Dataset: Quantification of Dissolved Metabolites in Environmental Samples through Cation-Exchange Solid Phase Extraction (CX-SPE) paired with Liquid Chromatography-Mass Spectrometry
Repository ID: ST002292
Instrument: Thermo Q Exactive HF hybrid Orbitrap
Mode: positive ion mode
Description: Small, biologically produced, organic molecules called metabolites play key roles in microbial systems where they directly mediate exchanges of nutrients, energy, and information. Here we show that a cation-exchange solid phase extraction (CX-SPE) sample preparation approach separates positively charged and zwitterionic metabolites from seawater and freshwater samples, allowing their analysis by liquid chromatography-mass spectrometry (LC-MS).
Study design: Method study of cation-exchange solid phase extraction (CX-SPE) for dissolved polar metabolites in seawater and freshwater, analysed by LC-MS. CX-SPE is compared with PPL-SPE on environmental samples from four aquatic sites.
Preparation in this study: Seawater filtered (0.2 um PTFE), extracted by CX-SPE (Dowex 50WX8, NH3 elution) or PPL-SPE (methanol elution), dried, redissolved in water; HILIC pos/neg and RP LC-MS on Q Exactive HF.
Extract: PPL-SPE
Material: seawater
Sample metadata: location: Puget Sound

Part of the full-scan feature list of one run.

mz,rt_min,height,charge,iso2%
149.071,2.26,6.4e4,-,-
355.186,2.26,6.4e4,-,-
107.049,2.26,6.2e4,-,-
308.160,2.26,6.0e4,-,-
440.191,2.26,5.9e4,-,-
188.128,2.27,1.9e5,-,-
231.134,2.27,1.2e5,-,-
207.123,2.27,1.0e5,-,-
230.248,2.32,6.6e4,-,-
506.205,2.32,3.4e4,-,-
137.071,2.32,3.3e4,-,-
145.097,2.32,3.1e4,-,-
91.095,2.32,3.1e4,-,-
89.108,2.34,7.1e4,-,-
422.184,2.35,9.4e4,-,-
505.221,2.35,6.7e4,-,-
656.253,2.35,5.2e4,-,-
438.178,2.35,4.6e4,-,-
425.178,2.35,4.4e4,-,-
108.081,2.35,4.0e4,-,-
315.300,2.35,3.9e4,-,-
214.126,2.35,3.2e4,-,-
382.200,2.35,2.8e4,-,-
578.274,2.37,3.4e4,-,-
615.261,2.37,3.1e4,-,-
272.186,2.37,2.8e4,-,-
213.094,2.39,1.3e5,-,-
245.113,2.39,2.7e4,-,-
164.067,2.40,3.4e4,-,-
84.045,2.40,2.9e4,-,-
119.086,2.40,2.9e4,-,-
62.982,2.42,1.1e5,-,-
143.081,2.42,3.8e4,-,-
123.040,2.43,5.5e4,-,-
251.223,2.45,2.5e4,-,-
85.040,2.45,2.4e4,-,-
130.061,2.45,2.2e4,-,-
257.151,2.47,8.0e4,-,-
297.181,2.47,4.0e4,-,-
188.092,2.47,2.8e4,-,-
168.065,2.47,2.6e4,-,-
236.128,2.47,2.4e4,-,-
300.144,2.47,2.0e4,-,-
416.214,2.47,1.8e4,-,-
256.059,2.48,4.0e4,-,-
158.096,2.48,2.4e4,-,-
386.180,2.48,2.1e4,-,-
114.055,2.48,1.8e4,-,-
252.048,2.50,2.9e4,-,-
315.157,2.50,2.5e4,-,-
176.092,2.50,2.4e4,-,-
172.152,2.50,2.4e4,-,-
141.066,2.50,2.2e4,-,-
91.051,2.51,6.7e4,-,-
256.118,2.51,2.6e4,-,-
126.086,2.53,2.1e4,-,-
420.120,2.54,9.6e4,-,-
156.077,2.54,5.1e4,-,-
311.160,2.54,2.6e4,-,-
161.096,2.54,2.3e4,-,-
201.123,2.54,2.1e4,-,-
181.086,2.54,2.1e4,-,-
493.327,2.54,2.0e4,-,-
96.045,2.56,1.5e5,-,-
178.159,2.56,3.7e4,-,-
136.971,2.56,3.0e4,-,-
242.139,2.56,2.3e4,-,-
221.129,2.56,2.0e4,-,-
72.045,2.58,4.9e4,-,-
392.288,2.58,3.6e4,-,-
275.103,2.58,2.0e4,-,-
202.180,2.59,3.7e4,-,-
132.056,2.59,2.5e4,-,-
312.144,2.59,2.0e4,-,-
447.160,2.61,3.4e4,-,-
439.210,2.61,2.2e4,-,-
127.050,2.61,2.1e4,-,-
289.175,2.61,2.1e4,-,-
179.081,2.61,1.9e4,-,-
89.071,2.63,4.8e4,-,-
131.082,2.63,2.7e4,-,-
193.002,2.63,2.5e4,-,-
252.137,2.63,2.3e4,-,-
213.094,2.64,1.2e5,-,-
137.082,2.64,5.3e4,-,-
231.084,2.64,2.5e4,-,-
178.086,2.64,2.2e4,-,-
251.985,2.64,2.1e4,-,-
226.122,2.64,1.9e4,-,-
467.147,2.64,1.8e4,-,-
269.035,2.66,1.1e5,-,-
226.128,2.66,7.9e4,-,-
253.191,2.66,6.6e4,-,-
503.124,2.66,4.3e4,-,-
140.986,2.66,2.9e4,-,-
294.032,2.66,2.8e4,-,-
484.057,2.66,2.5e4,-,-
291.134,2.66,2.4e4,-,-
436.342,2.66,2.3e4,-,-
200.092,2.66,2.1e4,-,-
87.045,2.66,1.9e4,-,-
254.160,2.67,1.5e5,-,-
128.954,2.67,1.4e5,-,-
186.149,2.67,3.1e4,-,-
179.118,2.67,2.3e4,-,-
304.175,2.67,2.3e4,-,-
302.138,2.67,2.1e4,-,-
155.070,2.67,2.1e4,-,-
144.927,2.67,2.1e4,-,-
289.139,2.67,1.9e4,-,-
150.128,2.67,1.7e4,-,-
341.104,2.69,7.8e4,-,-
146.060,2.69,5.0e4,-,-
218.211,2.69,2.2e4,-,-
195.088,2.69,2.2e4,-,-
166.975,2.70,4.9e4,-,-
243.149,2.70,2.6e4,-,-
262.144,2.70,2.0e4,-,-
406.056,2.70,2.0e4,-,-
298.176,2.70,1.9e4,-,-
105.070,2.70,1.6e4,-,-
243.112,2.72,2.4e4,-,-
276.144,2.72,2.1e4,-,-
180.159,2.72,2.1e4,-,-
180.113,2.73,2.1e4,-,-
212.033,2.75,7.5e4,-,-
331.201,2.75,2.3e4,-,-
411.260,2.75,2.3e4,-,-
170.081,2.75,2.2e4,-,-
194.129,2.75,1.9e4,-,-
422.203,2.75,1.8e4,-,-
123.055,2.77,5.0e4,-,-
135.092,2.77,2.4e4,-,-
208.170,2.77,2.4e4,-,-
218.139,2.77,2.2e4,-,-
318.155,2.77,2.2e4,-,-
183.113,2.77,1.8e4,-,-
151.032,2.78,2.1e4,-,-
85.040,2.78,1.8e4,-,-
257.151,2.80,7.3e4,-,-
386.976,2.80,2.5e4,-,-
241.118,2.80,2.3e4,-,-
244.133,2.80,1.9e4,-,-
227.627,2.80,1.7e4,-,-
384.978,2.81,6.9e4,-,-
339.921,2.81,3.4e4,-,-
371.229,2.81,2.8e4,-,-
512.503,2.81,2.7e4,-,-
416.214,2.81,2.6e4,-,-
207.124,2.81,2.4e4,-,-
330.154,2.81,2.3e4,-,-
283.129,2.81,1.7e4,-,-
680.995,2.83,5.8e4,-,-
620.943,2.83,3.6e4,-,-
500.922,2.84,1.3e5,-,-
502.920,2.84,1.2e5,-,-
237.911,2.84,9.9e4,-,-
398.994,2.84,8.4e4,-,-
254.938,2.84,8.2e4,-,-
464.993,2.84,7.4e4,-,-
324.846,2.84,7.0e4,-,-
103.956,2.84,6.8e4,-,-
267.968,2.84,6.6e4,-,-
466.990,2.84,6.3e4,-,-
181.033,2.84,6.2e4,-,-
341.872,2.84,6.1e4,-,-
442.869,2.84,5.4e4,-,-
269.966,2.84,5.3e4,-,-
322.848,2.84,5.3e4,-,-
151.012,2.84,4.7e4,-,-
519.947,2.84,4.3e4,-,-
400.992,2.84,4.3e4,-,-
121.966,2.84,3.0e4,-,-
326.844,2.84,2.7e4,-,-
391.189,2.84,2.5e4,-,-
504.918,2.84,2.4e4,-,-
279.134,2.84,2.3e4,-,-
252.123,2.84,2.2e4,-,-
622.941,2.84,1.8e4,-,-
179.035,2.86,1.3e5,-,-
678.996,2.86,1.2e5,-,-
399.972,2.86,1.1e5,-,-
372.961,2.86,1.1e5,-,-
149.014,2.86,1.0e5,-,-
416.020,2.86,9.0e4,-,-
357.967,2.86,6.1e4,-,-
189.019,2.86,5.3e4,-,-
517.949,2.86,5.0e4,-,-
444.867,2.86,5.0e4,-,-
443.032,2.86,3.8e4,-,-
152.948,2.86,3.4e4,-,-
359.965,2.86,3.3e4,-,-
339.874,2.86,3.3e4,-,-
114.066,2.86,3.2e4,-,-
191.018,2.86,3.2e4,-,-
239.944,2.86,2.5e4,-,-
315.043,2.86,2.5e4,-,-
300.202,2.86,1.8e4,-,-
116.107,2.88,1.2e5,-,-
418.018,2.88,4.0e4,-,-
